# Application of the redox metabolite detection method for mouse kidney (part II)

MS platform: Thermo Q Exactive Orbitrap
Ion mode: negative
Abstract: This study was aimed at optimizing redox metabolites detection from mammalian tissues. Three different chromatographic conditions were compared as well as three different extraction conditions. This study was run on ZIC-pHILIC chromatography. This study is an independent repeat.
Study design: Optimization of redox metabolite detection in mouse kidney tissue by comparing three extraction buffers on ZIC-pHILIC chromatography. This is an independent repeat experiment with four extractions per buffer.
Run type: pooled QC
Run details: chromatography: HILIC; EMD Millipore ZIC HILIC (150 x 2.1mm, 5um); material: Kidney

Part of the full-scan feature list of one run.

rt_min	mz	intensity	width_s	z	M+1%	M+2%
15.11	133.087	7.4e4	226	-	-	-
15.11	113.024	4.9e4	6	-	-	-
15.14	290.945	6.5e4	4	-	-	-
15.14	434.843	5.6e4	4	-	-	-
15.14	150.938	4.9e4	24	-	-	-
15.14	117.056	3.9e4	16	-	-	-
15.16	346.877	4.5e4	12	-	-	-
15.19	94.993	3.6e5	30	-	-	-
15.19	169.087	6.5e4	7	-	-	-
15.19	394.965	5.0e4	6	-	-	-
15.19	127.040	4.1e4	24	-	-	-
15.19	128.997	3.9e4	15	-	-	-
15.21	256.890	1.0e5	57	-	-	-
15.21	116.924	7.1e4	6	-	-	-
15.21	296.883	6.8e4	3	-	-	-
15.21	212.879	6.4e4	115	-	-	-
15.21	194.896	4.9e4	10	-	-	-
15.21	238.913	4.5e4	9	-	-	-
15.21	312.902	4.0e4	12	-	-	-
15.24	178.903	1.7e5	123	-	-	-
15.24	362.855	7.4e4	3	-	-	-
15.24	98.025	6.3e4	73	-	-	-
15.24	185.155	5.8e4	202	-	-	-
15.24	113.061	5.3e4	13	-	-	-
15.24	119.050	4.7e4	22	-	-	-
15.24	146.025	3.8e4	10	-	-	-
15.26	156.921	1.3e5	103	-	-	-
15.26	400.868	5.9e4	27	-	-	-
15.26	115.004	4.2e4	129	-	-	-
15.26	192.920	3.8e4	7	-	-	-
15.28	394.965	4.6e4	4	-	-	-
15.28	238.128	4.2e4	6	-	-	-
15.28	436.828	3.8e4	6	-	-	-
15.31	143.916	1.6e5	172	-	-	-
15.31	238.870	1.1e5	51	-	-	-
15.31	112.999	4.0e4	16	-	-	-
15.31	330.860	3.9e4	4	-	-	-
15.31	92.022	3.8e4	9	-	-	-
15.33	197.903	4.8e4	16	-	-	-
15.33	113.024	4.2e4	18	-	-	-
15.33	96.985	4.0e4	31	-	-	-
15.36	116.933	6.8e4	9	-	-	-
15.36	224.916	6.3e4	19	-	-	-
15.36	160.949	5.0e4	9	-	-	-
15.38	317.890	5.5e4	6	-	-	-
15.38	223.134	4.3e4	4	-	-	-
15.38	280.873	4.0e4	3	-	-	-
15.38	235.905	3.8e4	4	-	-	-
15.41	105.936	1.2e5	133	-	-	-
15.41	239.871	7.6e4	7	-	-	-
15.41	194.896	5.7e4	7	-	-	-
15.41	187.098	5.3e4	18	-	-	-
15.43	140.966	1.2e5	309	-	-	-
15.43	88.040	4.4e4	7	-	-	-
15.46	74.994	1.1e5	112	-	-	-
15.46	169.086	5.6e4	4	-	-	-
15.46	394.965	4.3e4	7	-	-	-
15.46	111.020	4.1e4	7	-	-	-
15.48	112.040	3.9e4	6	-	-	-
15.51	135.045	5.4e4	33	-	-	-
15.51	223.028	5.0e4	9	-	-	-
15.51	194.896	4.4e4	12	-	-	-
15.51	234.932	3.8e4	9	-	-	-
15.53	138.942	1.0e5	235	-	-	-
15.53	368.872	9.1e4	86	1	38	-
15.53	288.887	6.4e4	15	-	-	-
15.56	168.961	3.9e4	6	-	-	-
15.58	131.071	3.8e4	12	-	-	-
15.61	194.082	4.2e4	10	-	-	-
15.61	156.955	4.2e4	22	-	-	-
15.61	160.936	4.1e4	42	-	-	-
15.61	134.895	4.0e4	9	-	-	-
15.63	434.843	5.9e4	6	-	-	-
15.63	407.903	5.6e4	15	-	-	-
15.63	224.083	5.2e4	22	-	-	-
15.63	241.060	4.9e4	4	-	-	-
15.66	290.945	1.1e5	3	-	-	-
15.66	394.966	9.6e4	4	-	-	-
15.66	116.924	6.4e4	6	-	-	-
15.66	107.934	6.4e4	12	-	-	-
15.66	85.012	4.0e4	15	-	-	-
15.68	460.845	3.7e4	7	-	-	-
15.71	99.926	8.9e4	88	-	-	-
15.71	164.939	4.3e4	6	-	-	-
15.71	128.997	4.1e4	16	-	-	-
15.71	137.024	3.9e4	13	-	-	-
15.73	428.838	5.3e4	6	-	-	-
15.76	155.071	5.1e4	15	-	-	-
15.76	121.041	3.9e4	12	-	-	-
15.78	178.096	4.0e4	10	-	-	-
15.78	352.858	3.7e4	3	-	-	-
15.83	213.186	4.4e4	10	-	-	-
15.83	134.986	4.2e4	18	-	-	-
15.83	300.904	3.9e4	9	-	-	-
15.83	96.985	3.9e4	33	-	-	-
15.86	115.921	3.8e4	7	-	-	-
15.88	260.929	4.9e4	9	-	-	-
15.88	394.966	4.6e4	6	-	-	-
15.88	150.938	4.5e4	22	-	-	-
15.88	134.895	4.1e4	25	-	-	-
15.91	392.864	7.7e4	4	-	-	-
15.91	188.955	5.5e4	25	-	-	-
15.91	416.843	3.9e4	7	-	-	-
15.91	93.018	3.7e4	6	-	-	-
15.93	268.925	6.3e4	4	-	-	-
15.93	170.028	4.9e4	21	-	-	-
15.93	103.040	3.7e4	12	-	-	-
15.96	344.853	6.5e4	18	-	-	-
15.98	176.942	4.7e4	12	-	-	-
16.01	185.118	4.8e4	15	-	-	-
16.01	352.895	4.3e4	6	-	-	-
16.01	116.080	3.8e4	24	-	-	-
16.03	116.924	5.1e4	6	-	-	-
16.03	158.944	5.0e4	18	-	-	-
16.06	96.970	1.5e5	180	-	-	-
16.06	99.045	3.8e4	34	-	-	-
16.08	197.903	4.8e4	34	-	-	-
16.08	145.123	4.6e4	52	-	-	-
16.08	172.886	3.9e4	19	-	-	-
16.11	137.941	4.0e4	9	-	-	-
16.11	117.056	3.9e4	34	-	-	-
16.11	520.810	3.8e4	9	-	-	-
16.13	160.893	4.0e4	6	-	-	-
16.13	156.955	3.8e4	24	-	-	-
16.16	87.045	1.7e5	320	-	-	-
16.18	92.022	4.5e4	24	-	-	-
16.18	102.056	4.1e4	37	-	-	-
16.18	220.147	3.7e4	8	-	-	-
16.23	116.924	6.4e4	15	-	-	-
16.23	146.025	3.9e4	19	-	-	-
16.28	197.903	4.4e4	16	-	-	-
16.28	173.082	3.9e4	7	-	-	-
16.31	116.933	5.9e4	16	-	-	-
16.31	224.916	4.7e4	13	-	-	-
16.31	121.041	4.4e4	21	-	-	-
16.31	234.932	4.1e4	5	-	-	-
16.33	96.977	1.5e5	28	-	-	-
16.33	170.028	4.3e4	42	-	-	-
16.33	137.024	3.9e4	19	-	-	-
16.36	145.123	4.4e4	27	-	-	-
16.36	158.944	3.9e4	9	-	-	-
16.36	200.174	3.8e4	6	-	-	-
16.36	99.045	3.7e4	12	-	-	-
16.38	166.023	5.1e4	91	-	-	-
16.38	294.135	3.9e4	4	-	-	-
16.41	122.033	4.5e4	21	-	-	-
16.41	75.045	4.0e4	7	-	-	-
16.41	255.919	3.9e4	4	-	-	-
16.41	169.098	3.8e4	7	-	-	-
16.43	168.961	5.3e4	39	-	-	-
16.43	125.024	3.8e4	10	-	-	-
16.43	187.098	3.8e4	36	-	-	-
16.46	416.842	4.1e4	6	-	-	-
16.46	99.045	4.0e4	16	-	-	-
16.46	161.009	3.9e4	24	-	-	-
16.48	232.925	1.1e5	28	-	-	-
16.48	113.024	6.0e4	10	-	-	-
16.48	348.862	3.8e4	4	-	-	-
16.51	169.087	7.0e4	25	-	-	-
16.51	160.949	3.8e4	16	-	-	-
16.51	157.051	3.7e4	15	-	-	-
16.53	122.025	4.4e4	15	-	-	-
16.56	116.924	5.7e4	13	-	-	-
16.56	235.954	4.0e4	6	-	-	-
16.58	174.955	8.3e4	67	-	-	-
16.58	194.896	4.1e4	22	-	-	-
16.58	155.071	3.9e4	48	-	-	-
16.58	114.020	3.8e4	21	-	-	-
16.61	87.045	1.6e5	87	-	-	-
16.61	102.056	3.7e4	7	-	-	-
16.63	96.985	4.5e4	33	-	-	-
16.63	146.025	4.5e4	39	-	-	-
16.66	428.838	4.1e4	10	-	-	-
16.66	339.200	3.8e4	10	-	-	-
16.68	182.010	3.8e4	24	-	-	-
16.73	187.098	4.7e4	15	-	-	-
16.76	185.082	4.8e4	81	-	-	-
16.78	315.885	5.2e4	15	-	-	-
16.78	135.045	5.1e4	75	-	-	-
16.78	156.955	5.0e4	16	-	-	-
16.78	75.045	3.9e4	15	-	-	-
16.81	171.066	7.4e4	72	-	-	-
16.81	102.056	3.9e4	43	-	-	-
16.86	434.844	3.9e4	4	-	-	-
16.86	158.944	3.8e4	21	-	-	-
16.88	394.965	1.7e5	30	1	23	-
16.88	145.123	4.1e4	10	-	-	-
16.91	238.889	7.7e4	6	-	-	-
16.91	109.041	3.9e4	6	-	-	-
16.93	329.925	8.7e4	136	-	-	-
16.96	96.977	1.5e5	54	-	-	-
16.96	161.009	4.1e4	22	-	-	-
16.96	111.045	3.9e4	15	-	-	-
16.96	213.186	3.8e4	37	-	-	-
16.98	188.954	5.8e4	75	-	-	-
16.98	150.938	5.0e4	58	-	-	-
16.98	127.076	4.5e4	18	-	-	-
16.98	255.901	3.7e4	10	-	-	-
17.01	224.083	6.0e4	8	-	-	-
17.03	116.933	4.7e4	13	-	-	-
